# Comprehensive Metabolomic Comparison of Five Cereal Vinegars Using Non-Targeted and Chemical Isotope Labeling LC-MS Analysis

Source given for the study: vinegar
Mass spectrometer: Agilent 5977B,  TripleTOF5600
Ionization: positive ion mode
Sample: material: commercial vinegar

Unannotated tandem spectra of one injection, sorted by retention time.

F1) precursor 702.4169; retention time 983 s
(70.0681,2); (143.0784,5); (183.1496,12); (185.1232,2); (191.1187,2); (211.1454,7); (214.1139,4); (214.1323,1); (240.0595,2); (240.1491,2); (256.1707,4); (282.1852,21); (290.1586,1); (311.1611,1); (315.1758,1); (316.1712,1); (326.1700,1); (327.1974,3); (333.1755,1); (333.2065,6); (353.1972,2); (353.2107,2); (353.2279,8); (356.2273,1); (384.2319,1); (396.2647,2); (424.2525,16); (424.2729,2); (439.2380,3); (455.2617,5); (457.2739,2); (543.3113,1); (571.3054,7); (571.3265,14); (702.4144,100)

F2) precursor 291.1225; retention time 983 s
(91.0534,16); (105.0661,15); (115.0538,38); (116.0605,20); (127.0510,15); (128.0631,42); (129.0676,40); (131.0459,14); (133.0634,18); (141.0692,74); (142.0759,12); (144.0549,25); (149.9626,53); (152.0599,23); (153.0610,14); (157.0656,26); (159.0786,23); (160.0419,16); (161.0615,13); (163.0505,12); (167.9682,19); (170.0704,65); (171.0419,21); (171.0776,22); (172.0472,15); (173.0614,19); (187.0736,32); (189.0418,12); (198.0644,13); (201.0511,33); (203.0679,21); (204.0822,14); (216.0800,47); (231.0972,70); (249.1100,100); (291.1240,49)

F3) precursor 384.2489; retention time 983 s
(55.0603,5); (70.0680,42); (72.0839,42); (86.0974,8); (91.0538,4); (105.0357,9); (107.0485,9); (115.0543,4); (140.0669,10); (140.0713,5); (144.0995,100); (161.0965,11); (168.1059,8); (215.0958,3); (225.1539,9); (253.0653,17); (338.1321,12)

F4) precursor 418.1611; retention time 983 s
(122.0303,5); (133.0561,10); (137.0537,15); (146.0661,5); (151.0390,48); (161.0593,49); (165.0478,33); (167.0704,100); (168.0757,11); (177.0561,17); (180.0621,17); (181.0484,46); (183.0724,17); (210.0802,25); (220.1024,19); (224.0594,13); (224.0953,13); (231.1084,13); (311.1511,23); (390.1612,8); (418.1629,26)

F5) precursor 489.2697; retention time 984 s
(70.0624,4); (70.0707,4); (72.0834,77); (86.0958,29); (120.0824,32); (136.0782,20); (166.0857,27); (167.0627,5); (183.1470,34); (197.1216,24); (211.1488,31); (213.0917,12); (233.1651,42); (235.0761,19); (255.0943,14); (265.1593,100); (279.1631,60); (279.1749,14); (324.1811,15); (358.1944,32); (400.2541,17); (401.1397,8); (445.1838,18); (453.2133,9)

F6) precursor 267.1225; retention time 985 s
(77.0424,2); (89.0413,15); (91.0548,6); (103.0522,5); (105.0368,6); (107.0880,3); (117.0341,33); (134.0385,12); (136.0419,11); (145.0302,39); (149.0516,3); (169.0588,5); (177.0556,100); (189.0747,6); (195.0733,6)

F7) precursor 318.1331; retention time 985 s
(91.0549,3); (117.0674,3); (128.0589,3); (128.0647,19); (129.0753,7); (130.0552,3); (141.0661,4); (143.0872,11); (145.1023,4); (182.0990,3); (183.1036,6); (184.1156,3); (188.1071,19); (189.0796,3); (198.1306,45); (216.1019,3); (226.1243,100); (244.1251,4); (254.0991,7); (254.1239,4); (272.1198,13); (272.1346,27); (300.1330,12)

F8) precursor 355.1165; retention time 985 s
(55.0546,22); (91.0594,19); (128.0576,26); (137.0537,27); (165.0641,25); (168.0530,25); (178.0821,17); (179.0911,18); (187.0841,40); (191.0873,41); (205.0648,14); (208.0809,43); (211.0720,100); (218.0757,15); (219.0673,44); (219.0860,49); (221.0509,49); (223.0783,24); (233.1005,15); (237.0896,38); (238.0674,15); (239.0676,88); (247.0707,62); (250.9715,31); (253.0823,16); (265.0937,16); (266.9959,56); (271.1000,54); (279.0684,16); (279.0960,68); (279.1280,16); (281.0801,33); (296.1050,56); (297.1155,23); (309.0941,17); (355.1194,96)

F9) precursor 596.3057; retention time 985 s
(70.0674,18); (120.0809,6); (144.1004,25); (210.0803,16); (213.1104,8); (217.1207,12); (217.1342,8); (241.1525,100); (285.1597,9); (319.0800,15); (319.1355,15); (388.2200,57); (414.2459,11); (425.2051,17); (499.2581,18); (578.2477,20); (596.3032,74)

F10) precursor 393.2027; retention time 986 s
(72.0832,7); (86.0980,24); (120.0825,87); (149.0188,37); (150.0828,16); (151.0248,5); (200.1349,47); (205.0098,31); (269.1798,14); (347.1760,25); (393.1969,100)

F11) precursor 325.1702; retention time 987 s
(55.0577,9); (70.0714,7); (81.0737,13); (91.0578,17); (93.0734,6); (95.0887,5); (112.0400,14); (124.0394,9); (125.0679,9); (157.0984,5); (166.0861,100); (171.1103,8); (182.1027,18); (194.0670,5); (194.0812,43); (194.1105,3); (208.0906,6); (325.1667,35)

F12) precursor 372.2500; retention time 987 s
(55.0558,7); (72.0828,31); (73.0483,22); (74.0505,8); (86.0952,6); (111.0949,5); (129.0550,9); (132.0995,7); (133.0089,5); (149.0420,6); (155.0612,6); (213.1412,5); (223.9363,11); (241.1599,9); (248.9913,12); (249.9940,6); (250.9548,4); (250.9690,14); (251.9697,41); (266.0178,8); (266.9955,30); (268.0016,100); (268.0868,4); (269.1299,4); (273.1828,4); (280.0966,14); (281.0516,11); (282.0456,23); (286.0110,6); (308.0632,6); (318.2511,5); (354.0757,10); (354.2456,8); (356.0614,21); (356.0786,31); (372.2519,5)

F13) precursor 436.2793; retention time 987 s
(69.0757,6); (86.0977,9); (96.0458,8); (97.0609,2); (120.0795,6); (154.1504,1); (157.0971,8); (166.0827,1); (176.0734,3); (182.1501,12); (192.0739,6); (206.0841,5); (219.0703,5); (225.1582,4); (225.1673,8); (227.0957,4); (277.1874,20); (277.2096,1); (319.1570,20); (323.1604,6); (323.2010,11); (338.2293,14); (371.1257,5); (418.1008,3); (418.2281,12); (418.2653,3); (436.2797,100)

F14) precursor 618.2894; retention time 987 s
(86.0987,2); (263.1420,4); (318.1177,1); (318.1466,3); (350.1418,5); (410.1978,8); (447.2050,3); (448.1740,2); (493.2032,2); (503.2962,6); (507.2346,2); (523.2093,3); (600.2418,3); (616.3081,3); (618.2950,100)

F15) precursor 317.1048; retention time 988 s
(91.0580,10); (115.0499,5); (127.0598,17); (155.0437,3); (156.8952,6); (158.0791,10); (171.0418,13); (172.0508,27); (183.0372,7); (183.0480,34); (187.0745,10); (187.0835,5); (199.0434,4); (200.0454,23); (212.0795,7); (215.0721,100); (243.1493,8); (247.1049,8); (253.0834,8); (257.0717,4); (271.1213,21); (271.1376,8); (275.0923,17); (317.1042,14)

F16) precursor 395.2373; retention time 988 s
(72.0869,15); (165.0133,11); (225.1689,39); (236.1019,53); (277.1228,43); (377.1079,33); (377.2856,100)

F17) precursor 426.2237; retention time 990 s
(70.0649,14); (86.0992,47); (98.0592,17); (110.0960,4); (127.1177,14); (138.0884,97); (140.1073,73); (152.1028,39); (155.0321,11); (155.1120,37); (155.1270,11); (166.0836,11); (183.1145,23); (196.0536,9); (223.1851,19); (237.1046,13); (239.1727,39); (251.1733,94); (258.1089,7); (279.0865,14); (279.1243,28); (279.1761,28); (281.1782,7); (297.1111,7); (297.1390,15); (311.1037,22); (311.1237,7); (329.1472,31); (339.1006,23); (341.1098,24); (385.1043,100); (408.2942,26); (426.2241,26)

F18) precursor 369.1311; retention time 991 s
(84.0467,29); (137.0570,6); (152.1063,13); (155.0849,13); (155.1323,13); (164.0722,58); (168.0875,7); (175.0404,64); (177.0768,21); (181.0805,7); (185.0829,22); (194.0771,7); (206.0689,8); (209.0721,89); (219.0798,8); (223.0824,16); (234.1175,16); (236.1286,66); (237.0612,16); (238.0945,33); (238.9882,33); (249.1127,8); (266.0929,17); (279.1409,62); (297.1184,9); (305.1338,28); (308.0643,56); (323.1270,81); (341.1204,30); (351.2138,100)

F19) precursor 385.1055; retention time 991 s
(70.0665,34); (86.1003,28); (99.0530,40); (137.0588,100); (155.1139,38); (159.0031,38); (183.1125,41); (201.0578,43); (211.1801,29); (229.1580,61); (241.0368,31); (241.0988,62); (242.0995,16); (265.0855,33); (267.1702,49); (341.1269,74); (367.0845,96); (367.2008,39)

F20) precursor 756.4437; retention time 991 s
(270.1538,3); (408.2515,2); (625.3664,12); (738.2602,13); (739.4858,9); (756.4372,100)

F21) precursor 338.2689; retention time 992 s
(147.0646,4); (161.0789,4); (161.0941,4); (162.0911,18); (176.1056,17); (177.1119,19); (190.1288,11); (195.1277,8); (265.0188,5); (272.2051,2); (302.2490,61); (320.2542,100); (338.2716,25)

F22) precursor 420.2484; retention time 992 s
(69.0373,3); (79.0501,8); (86.0980,8); (96.0510,19); (117.0672,13); (182.1560,20); (204.9551,9); (209.1281,33); (232.0737,14); (254.1203,14); (277.1863,100); (277.1992,85); (305.1727,45); (307.1177,11); (325.1944,5); (370.1421,6); (374.1166,61); (379.1110,12); (385.1430,6); (402.1041,18); (402.1607,6)

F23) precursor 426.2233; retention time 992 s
(70.0668,11); (84.0473,15); (86.0968,33); (91.0532,9); (120.0838,14); (126.0951,22); (127.1225,4); (138.0895,98); (140.0729,8); (140.1053,100); (152.0662,8); (152.1132,20); (154.0849,20); (154.1320,8); (155.1244,12); (165.0639,13); (166.0867,38); (168.0738,38); (183.1153,9); (242.0490,15); (248.1268,15); (251.1687,29); (251.1840,16); (267.1563,16); (267.1671,8); (268.1445,16); (279.1609,57); (281.1498,5); (329.1257,24); (329.1498,6); (329.1639,18); (341.1051,27); (385.1007,99)

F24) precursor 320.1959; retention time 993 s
(84.0827,7); (86.0958,9); (94.0688,2); (105.0691,3); (113.1094,6); (118.0674,3); (133.0930,3); (134.0955,68); (141.1048,7); (151.1247,2); (152.1423,11); (154.0551,2); (169.1004,4); (197.1668,14); (202.1554,4); (225.1620,37); (264.1999,2); (292.1996,100); (302.2172,2)

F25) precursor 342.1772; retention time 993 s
(91.0506,29); (103.0565,41); (105.0706,20); (121.0619,99); (200.0661,42); (221.0636,30); (236.0760,31); (278.1762,100)

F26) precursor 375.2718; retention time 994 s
(69.0722,16); (95.0472,16); (95.0837,6); (107.0840,17); (111.0779,7); (121.0689,11); (121.0984,11); (123.1046,7); (128.0599,37); (130.0706,11); (133.1079,15); (135.1142,25); (145.0987,18); (148.0770,34); (157.0703,8); (158.0703,12); (159.1109,8); (165.0841,34); (174.0683,41); (175.0726,48); (176.0750,35); (187.0939,9); (189.0811,18); (190.0891,14); (190.0950,23); (215.0877,14); (223.1490,15); (229.1518,20); (233.0770,35); (234.0843,100); (260.1367,21); (267.1531,21); (271.0052,38); (285.1741,22); (357.1991,25); (359.0780,19)

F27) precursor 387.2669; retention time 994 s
(86.0953,100); (87.1022,34); (91.0573,6); (122.0367,20); (127.0447,20); (128.1075,55); (129.1086,17); (137.0585,32); (142.0813,29); (147.0400,7); (156.1017,23); (175.0816,16); (212.1063,18); (227.1353,18); (270.0802,10); (308.0573,32); (336.1473,11); (349.0654,45); (369.1656,12)

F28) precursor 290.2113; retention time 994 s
(67.0600,21); (69.0714,9); (70.0678,12); (81.0378,13); (93.0681,4); (120.0755,4); (130.0629,13); (131.0687,13); (131.0803,6); (132.0839,59); (144.0773,13); (147.0417,13); (161.1195,32); (172.1139,10); (174.1221,14); (175.1030,5); (186.1266,7); (200.1349,10); (202.1244,21); (222.0981,5); (244.2121,100); (246.1093,11); (247.1066,23); (257.1022,12); (270.1079,18); (272.1215,30); (272.1926,78); (272.2101,42)

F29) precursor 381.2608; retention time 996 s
(86.0974,4); (110.0706,9); (159.1053,6); (170.0850,6); (178.0264,1); (222.1169,12); (222.1315,20); (249.1015,2); (250.1158,5); (317.1606,8); (323.1527,8); (335.1089,4); (335.1920,10); (363.1540,2); (363.1889,17); (363.2198,15); (381.2660,100)

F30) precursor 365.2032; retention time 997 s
(121.1014,3); (123.0724,3); (139.0388,9); (148.1089,2); (154.0843,22); (182.0809,4); (206.1197,9); (219.0611,4); (231.0313,3); (234.1064,13); (252.1204,100); (277.1099,6); (347.1090,3)

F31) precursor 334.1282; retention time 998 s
(91.0531,9); (91.0586,17); (95.0919,4); (103.0500,2); (107.0441,5); (117.0650,7); (118.0609,10); (120.0826,19); (156.1024,11); (165.0722,6); (172.1137,42); (191.0943,9); (200.1057,100); (203.0604,13); (218.1179,10); (246.1067,66); (288.0781,4); (316.1537,16); (316.2208,30)

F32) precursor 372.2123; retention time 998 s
(56.0618,5); (72.0794,15); (73.0479,57); (74.0527,26); (86.0995,23); (129.0560,19); (130.0608,8); (133.0106,5); (134.0094,13); (148.0596,24); (151.0274,11); (151.0418,11); (154.0830,11); (179.9698,12); (181.0919,18); (186.0845,9); (207.0583,13); (208.0367,19); (223.9352,38); (248.9802,18); (249.9820,23); (249.9937,18); (250.9655,87); (251.9671,88); (266.0199,15); (266.0821,5); (267.0027,65); (267.0142,9); (267.9908,40); (268.0037,100); (269.9735,29); (282.0534,41); (355.1081,21); (356.0576,25); (356.0742,86); (356.0995,13)

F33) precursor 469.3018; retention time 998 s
(69.0719,5); (86.0966,100); (129.0684,25); (144.0985,13); (151.0343,23); (183.1135,7); (245.1886,62); (310.2034,14); (326.2299,10); (338.2063,37); (387.0357,11); (423.1762,17); (451.2041,23)

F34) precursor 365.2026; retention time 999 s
(91.0518,1); (93.0687,3); (139.0385,5); (144.1061,2); (192.0564,5); (251.1339,7); (252.1111,16); (252.1260,31); (276.2108,7); (279.1587,1); (294.2114,1); (319.1961,4); (320.1764,2); (347.1905,5); (365.1988,100)

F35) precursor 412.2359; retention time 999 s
(67.0573,12); (81.0706,3); (95.0499,3); (107.0916,10); (109.1047,10); (120.0759,10); (125.0992,18); (127.0757,7); (128.0655,14); (131.0897,11); (138.0601,11); (147.1212,8); (152.1090,4); (154.0261,12); (171.0994,100); (180.1332,9); (196.1391,4); (208.1304,5); (255.1204,15); (259.2076,15); (270.1323,10); (277.2169,64); (279.2141,11); (279.2335,16); (295.2302,27); (348.0551,36)

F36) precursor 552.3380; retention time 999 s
(72.0804,38); (72.0881,7); (86.0944,44); (116.0734,25); (135.0800,9); (189.0951,26); (197.1276,23); (229.1480,25); (229.1585,6); (248.1215,17); (278.1115,9); (296.1967,37); (324.1903,100); (355.1548,15); (361.1279,21); (379.1044,5); (389.1516,21); (409.2260,22); (409.2732,17); (437.2663,96); (437.2893,43); (534.2328,25)

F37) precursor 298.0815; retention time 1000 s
(70.0667,21); (73.0473,7); (119.9973,19); (121.0826,5); (140.0724,20); (192.0023,35); (206.0121,37); (208.0254,12); (249.9868,64); (249.9999,20); (266.0222,80); (282.0225,14); (282.0533,100)

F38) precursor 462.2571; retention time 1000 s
(73.0485,1); (120.0854,1); (154.0812,1); (206.1229,2); (223.0612,2); (234.1136,5); (251.1373,2); (252.1078,2); (252.1207,10); (291.1799,2); (319.1593,2); (319.2017,12); (341.0134,2); (347.2035,1); (364.0380,2); (365.1961,13); (365.2130,11); (426.1848,1); (434.2593,2); (434.2786,1); (462.2546,100)

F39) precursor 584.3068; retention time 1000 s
(70.0659,28); (110.0664,3); (208.0783,18); (219.1016,19); (241.0871,10); (263.1381,100); (322.1651,34); (338.1151,23); (345.0898,23); (360.1852,51); (360.2036,72); (453.2133,20); (566.2007,15)

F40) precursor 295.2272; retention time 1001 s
(77.0374,8); (85.0412,7); (91.0561,15); (103.0533,20); (109.1025,2); (113.0366,7); (118.0630,6); (120.0803,100); (130.0649,32); (131.0743,7); (136.0470,5); (148.0805,4); (149.0981,3); (203.0850,5); (204.0886,13); (205.1078,5); (222.1243,13); (222.1338,25); (249.1134,5); (250.1329,4); (267.1559,15); (277.1145,4); (277.1286,4); (277.2179,4)
